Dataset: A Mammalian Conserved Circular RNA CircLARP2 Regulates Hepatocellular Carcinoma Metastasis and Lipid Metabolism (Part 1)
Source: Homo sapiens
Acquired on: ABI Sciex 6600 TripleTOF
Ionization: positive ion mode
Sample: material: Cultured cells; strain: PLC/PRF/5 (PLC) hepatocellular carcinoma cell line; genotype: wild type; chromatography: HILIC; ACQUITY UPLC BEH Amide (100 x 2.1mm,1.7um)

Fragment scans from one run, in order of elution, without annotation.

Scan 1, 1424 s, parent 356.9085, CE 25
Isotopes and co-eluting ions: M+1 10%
MZ|Abundance
90.977|61
158.963|3
220.934|100
288.921|49
328.861|5

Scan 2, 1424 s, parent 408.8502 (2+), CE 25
MZ|Abundance
80.948|100
90.977|47
107.967|12
158.964|10
232.909|9
272.943|11
278.893|17
282.905|30
340.862|34
350.893|20

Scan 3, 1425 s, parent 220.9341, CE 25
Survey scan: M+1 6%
MZ|Abundance
90.977|100

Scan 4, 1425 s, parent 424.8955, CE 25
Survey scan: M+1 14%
MZ|Abundance
80.948|3
90.977|55
95.086|4
158.964|3
220.934|100
226.951|4
288.921|70
328.862|4
356.849|11
374.859|5

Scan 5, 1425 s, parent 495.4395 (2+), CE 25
MZ|Abundance
90.977|11
95.086|15
109.101|13
183.174|11
318.792|16
336.802|31
383.137|13
436.895|12
439.202|33
495.440|100

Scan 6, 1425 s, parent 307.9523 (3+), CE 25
MZ|Abundance
90.977|100
220.904|31
226.893|17
243.920|30
244.903|12
258.893|13
266.929|25
284.936|24
290.213|12
290.249|13

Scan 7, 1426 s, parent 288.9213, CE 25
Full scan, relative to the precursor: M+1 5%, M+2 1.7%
MZ|Abundance
90.977|100
220.934|59

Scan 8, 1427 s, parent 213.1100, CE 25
MZ|Abundance
82.945|2
85.065|1
88.076|8
177.090|3
177.128|2
195.101|2
195.137|2
196.087|12
197.094|42
213.113|100

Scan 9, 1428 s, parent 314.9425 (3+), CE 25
MZ|Abundance
90.977|13
184.888|12
203.127|44
232.890|12
246.860|18
250.900|75
259.190|31
268.911|100
273.916|13
280.234|15

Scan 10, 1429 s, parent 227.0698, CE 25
MZ|Abundance
84.960|43
90.977|100
102.970|7
125.096|4
125.986|19
143.997|32
158.964|17
162.007|5
163.027|11
167.013|6

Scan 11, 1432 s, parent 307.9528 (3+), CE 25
MZ|Abundance
90.977|100
220.906|22
226.893|19
242.907|16
243.922|22
244.903|14
266.928|22
284.936|29
285.008|10
290.180|16

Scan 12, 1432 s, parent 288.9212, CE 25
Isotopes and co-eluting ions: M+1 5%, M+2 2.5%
MZ|Abundance
90.977|100
220.934|59

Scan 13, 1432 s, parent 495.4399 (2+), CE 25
MZ|Abundance
90.977|11
95.086|14
109.101|11
318.791|24
336.802|30
383.139|14
395.852|10
436.890|12
439.203|38
495.440|100

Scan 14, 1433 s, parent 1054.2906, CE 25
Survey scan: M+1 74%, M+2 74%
MZ|Abundance
90.977|19
167.055|27
225.042|39
239.094|73
285.008|24
299.061|96
355.069|100
359.026|62
415.033|21
429.085|30

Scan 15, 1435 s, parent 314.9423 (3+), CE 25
MZ|Abundance
184.889|16
203.127|47
232.892|15
246.858|14
250.900|71
259.190|27
264.869|16
268.911|100
273.916|12
291.926|13

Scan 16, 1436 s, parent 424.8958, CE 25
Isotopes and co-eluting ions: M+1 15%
MZ|Abundance
90.977|62
102.128|4
164.920|3
215.085|5
220.934|100
288.921|83
328.863|5
356.847|13
374.860|5
378.840|5

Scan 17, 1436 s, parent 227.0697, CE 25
MZ|Abundance
84.960|36
90.977|100
102.970|6
125.986|18
143.996|28
158.964|16
162.007|4
163.027|8
167.012|5
186.043|4

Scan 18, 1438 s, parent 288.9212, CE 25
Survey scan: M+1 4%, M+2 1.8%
MZ|Abundance
90.977|100
220.934|59

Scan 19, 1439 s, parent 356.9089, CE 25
MZ|Abundance
90.977|63
158.964|4
220.934|100
288.921|47
328.865|3

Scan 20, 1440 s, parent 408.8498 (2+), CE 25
MZ|Abundance
80.948|100
90.977|40
107.967|15
158.963|12
220.934|12
278.893|15
282.904|30
336.801|10
340.865|34
350.892|16
